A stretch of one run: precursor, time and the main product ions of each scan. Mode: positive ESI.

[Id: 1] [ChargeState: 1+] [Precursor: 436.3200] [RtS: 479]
ProductMz  RA %
---------------------
335.4002   6
377.3139   100
378.2868   12
418.1513   12
419.3017   29
END

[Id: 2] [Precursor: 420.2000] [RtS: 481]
ProductMz  RA %
---------------------
123.1165   20
149.0943   5
163.0743   11
171.1364   5
193.1694   5
209.1195   6
220.1326   100
256.1552   5
293.1776   7
302.1719   11
329.1400   7
336.2281   33
374.2175   4
376.2589   82
377.2622   52
402.2750   31
403.2109   55
END

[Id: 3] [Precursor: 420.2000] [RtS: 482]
ProductMz  RA %
---------------------
123.0887   4
220.1985   23
318.3118   7
336.3303   4
374.3234   5
376.3256   85
377.3406   97
378.0414   6
384.4056   4
388.1990   4
402.2561   83
403.2396   100
403.8462   7
411.7854   15
END

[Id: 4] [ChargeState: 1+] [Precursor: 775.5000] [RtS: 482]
ProductMz  RA %
---------------------
171.1373   19
172.1407   7
398.2401   61
399.2433   100
400.2459   57
END

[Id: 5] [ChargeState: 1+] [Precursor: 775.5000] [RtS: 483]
ProductMz  RA %
---------------------
398.2788   60
399.3003   100
400.2987   64
758.6823   13
END

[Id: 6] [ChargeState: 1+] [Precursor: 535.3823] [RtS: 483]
ProductMz  RA %
---------------------
142.1222   100
160.1327   59
376.2585   14
END

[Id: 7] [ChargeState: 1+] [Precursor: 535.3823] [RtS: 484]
ProductMz  RA %
---------------------
142.1049   7
160.1516   14
376.2502   74
376.8882   7
517.5378   100
END

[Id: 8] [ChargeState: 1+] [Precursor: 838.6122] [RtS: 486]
ProductMz  RA %
---------------------
398.2610   5
463.2972   9
539.0989   4
651.1997   5
653.6986   100
669.6761   6
686.6890   5
698.6581   5
740.7253   6
757.6958   10
808.4562   5
820.4512   22
821.4059   14
822.1428   5
END

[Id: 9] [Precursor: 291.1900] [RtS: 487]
ProductMz  RA %
---------------------
149.0547   15
163.1553   11
189.1349   6
195.1448   6
203.2201   5
209.0917   45
217.0833   8
218.2268   8
219.2215   5
221.1527   9
231.0658   17
233.2120   12
235.1255   15
245.1151   18
255.3031   7
263.2328   13
273.1588   100
274.2291   25
END

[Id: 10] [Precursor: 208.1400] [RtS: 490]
ProductMz  RA %
---------------------
108.0877   12
125.0875   11
149.0893   21
151.1655   54
161.9520   30
166.0387   77
179.1543   25
191.0874   100
192.0443   34
END

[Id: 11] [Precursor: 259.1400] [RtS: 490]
ProductMz  RA %
---------------------
137.1099   15
149.0483   6
185.1433   6
199.1955   5
201.1422   13
203.1197   31
215.1791   6
217.1561   100
231.1821   9
241.2241   29
END

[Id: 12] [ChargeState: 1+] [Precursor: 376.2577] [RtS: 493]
ProductMz  RA %
---------------------
292.3108   7
293.2517   100
293.9930   9
302.2949   46
358.3150   88
END

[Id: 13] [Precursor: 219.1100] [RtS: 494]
ProductMz  RA %
---------------------
119.1398   9
135.1725   18
149.0663   9
159.1433   7
161.1003   13
162.9999   6
173.1714   8
175.1993   7
177.1418   12
191.1509   100
192.1166   61
201.1856   57
END

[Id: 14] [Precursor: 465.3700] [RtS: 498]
ProductMz  RA %
---------------------
376.2685   100
377.2632   72
378.2831   60
391.3504   5
447.3183   13
448.0396   5
END

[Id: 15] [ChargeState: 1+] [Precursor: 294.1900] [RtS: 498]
ProductMz  RA %
---------------------
195.1218   5
209.1710   55
210.1585   100
211.2707   20
219.2266   5
236.2437   6
275.3313   13
276.2528   53
277.2203   9
END

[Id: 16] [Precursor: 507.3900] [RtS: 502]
ProductMz  RA %
---------------------
132.0755   51
353.3431   5
376.3334   29
377.3467   7
395.2072   100
396.0754   4
402.3617   9
420.4843   4
447.1964   7
449.2187   7
456.5089   5
489.2644   37
490.1940   10
END

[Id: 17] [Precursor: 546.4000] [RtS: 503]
ProductMz  RA %
---------------------
170.1284   16
171.1287   100
376.3027   16
377.2899   9
END

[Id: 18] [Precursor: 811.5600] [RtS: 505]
ProductMz  RA %
---------------------
376.3522   100
377.2570   28
378.3411   47
433.6802   47
435.3749   61
436.3518   96
529.3262   28
675.7285   32
713.8208   28
723.5570   29
724.6418   54
726.2891   43
751.6039   33
775.6036   49
779.4824   30
780.6860   28
793.6432   35
794.9265   35
END

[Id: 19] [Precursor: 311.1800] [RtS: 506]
ProductMz  RA %
---------------------
137.1741   6
157.0977   15
175.1298   10
193.1154   20
195.1624   98
197.2163   4
209.1243   6
211.2346   10
237.1725   26
251.2542   7
253.1157   7
255.2439   9
265.2750   20
266.2320   6
275.3450   12
279.2494   8
293.1890   100
294.1607   11
END

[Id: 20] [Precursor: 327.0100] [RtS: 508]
ProductMz  RA %
---------------------
98.9840    100
174.9916   37
250.9993   6
END

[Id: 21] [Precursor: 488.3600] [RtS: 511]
ProductMz  RA %
---------------------
113.0890   80
376.3053   100
377.2133   4
414.3779   4
428.4462   10
453.3400   5
456.3780   7
470.3422   27
471.2878   11
488.3577   4
END

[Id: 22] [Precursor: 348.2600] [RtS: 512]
ProductMz  RA %
---------------------
213.0623   16
234.2910   7
260.0977   5
264.2048   47
265.2043   6
274.1545   7
288.3514   7
289.1761   6
292.2397   100
306.1810   69
307.1188   7
312.2349   7
313.2166   9
316.1675   11
320.2780   6
330.2693   75
331.2048   48
333.2197   6
END

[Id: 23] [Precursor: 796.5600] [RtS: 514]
ProductMz  RA %
---------------------
399.2601   13
420.1917   12
421.4037   100
465.4466   5
480.0760   5
556.3538   8
596.5208   5
610.5930   8
661.5343   6
679.4662   6
723.1869   6
736.6981   15
738.5588   8
760.6622   12
764.2976   11
768.6313   5
778.7267   20
779.7874   14
END

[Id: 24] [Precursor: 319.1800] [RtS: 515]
ProductMz  RA %
---------------------
149.1314   8
151.1398   5
183.2308   5
197.1660   5
203.1878   5
233.2486   17
243.2748   5
245.2223   5
251.1784   38
259.2464   10
263.2900   12
273.2770   11
275.3059   5
277.2628   11
283.2956   8
291.2374   4
301.3069   100
302.1989   28
END

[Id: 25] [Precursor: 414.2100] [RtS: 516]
ProductMz  RA %
---------------------
277.2853   10
281.2039   9
311.2844   12
313.2977   10
330.3314   16
340.2639   24
354.3226   20
355.3211   16
356.2731   20
358.2792   12
361.3351   10
370.1881   11
379.1570   27
381.3464   15
382.3755   28
395.4005   47
396.3950   100
397.3451   95
END

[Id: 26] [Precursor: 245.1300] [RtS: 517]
ProductMz  RA %
---------------------
123.0324   7
135.0796   8
149.0532   36
151.1651   9
159.1538   5
161.1668   13
162.1096   21
173.1040   12
175.1929   23
187.1660   60
189.1310   40
199.1635   8
201.1346   21
203.1704   83
213.1879   11
217.1220   100
227.1643   82
228.1471   5
END

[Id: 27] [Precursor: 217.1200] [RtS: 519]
ProductMz  RA %
---------------------
74.0643    7
95.1077    10
115.1387   4
135.1729   13
147.1954   15
149.1203   27
155.1769   13
157.1642   10
158.0848   10
159.1814   23
161.2113   22
175.1457   28
189.1461   100
189.7741   11
199.1183   81
200.1618   6
END

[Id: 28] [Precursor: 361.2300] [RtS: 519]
ProductMz  RA %
---------------------
149.0592   4
177.0368   5
302.1904   4
303.1888   18
304.1917   100
305.1943   94
END

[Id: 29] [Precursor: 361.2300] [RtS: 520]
ProductMz  RA %
---------------------
301.1331   4
302.2916   4
303.2133   33
304.1957   100
305.2046   25
343.2337   20
END

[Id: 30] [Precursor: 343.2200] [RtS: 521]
ProductMz  RA %
---------------------
205.1436   6
221.1609   10
223.1716   10
243.1320   14
258.1409   10
259.1734   12
260.1617   27
269.0874   6
283.2638   18
285.3448   12
286.1539   22
287.1541   8
297.2752   14
307.2695   10
311.2556   8
315.2605   10
325.1714   100
326.1952   22
END

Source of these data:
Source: Homo sapiens
Acquired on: LTQ Orbitrap Velos
Study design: Lipidomics of primary human airway epithelial cells infected with icMERS-CoV or mock-infected, sampled over a 0-48 h time course. The study asks how the host lipid profile changes during coronavirus infection.
Sample: material: primary human airway epithelial cells; time: 48 h; treatment: mock infection; method: lipidomics LC-MS/MS positive mode, HSS T3 column, LTQ Orbitrap Velos
Project: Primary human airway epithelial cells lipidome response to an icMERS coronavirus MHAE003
